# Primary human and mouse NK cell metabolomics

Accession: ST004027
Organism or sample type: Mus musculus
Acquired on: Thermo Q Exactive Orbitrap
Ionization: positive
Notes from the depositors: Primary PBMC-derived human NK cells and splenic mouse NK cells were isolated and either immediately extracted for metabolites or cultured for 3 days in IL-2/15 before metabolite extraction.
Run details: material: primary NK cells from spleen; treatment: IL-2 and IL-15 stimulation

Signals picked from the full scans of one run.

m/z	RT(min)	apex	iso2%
207.018	25.44	5.3e3	-
196.126	25.44	4.1e3	-
276.217	25.44	3.6e3	-
276.180	25.44	3.4e3	-
251.128	25.48	3.9e3	-
149.133	25.48	3.4e3	-
297.160	25.48	3.3e3	-
344.206	25.48	2.9e3	-
221.153	25.52	3.4e3	-
151.123	25.52	3.1e3	-
127.076	25.56	4.2e3	-
121.101	25.56	4.1e3	-
224.092	25.56	3.2e3	-
135.117	25.59	3.7e3	-
271.226	25.59	2.8e3	-
138.077	25.63	4.5e3	-
240.123	25.67	4.2e3	-
237.123	25.67	3.0e3	-
164.136	25.71	3.8e3	-
138.055	25.71	3.6e3	-
438.378	25.71	3.5e3	-
371.315	25.71	3.1e3	-
109.076	25.75	4.2e3	-
131.118	25.75	3.7e3	-
276.196	25.75	3.6e3	-
284.149	25.75	3.5e3	-
99.081	25.75	3.0e3	-
347.196	25.79	4.2e3	-
208.097	25.79	3.3e3	-
269.247	25.83	4.3e3	-
205.017	25.83	4.2e3	-
235.137	25.83	4.2e3	-
122.072	25.83	3.2e3	-
165.127	25.86	4.3e3	-
183.113	25.86	3.8e3	-
214.180	25.86	3.3e3	-
164.981	25.86	3.0e3	-
109.102	25.90	4.1e3	-
255.123	25.90	3.8e3	-
80.050	25.90	3.7e3	-
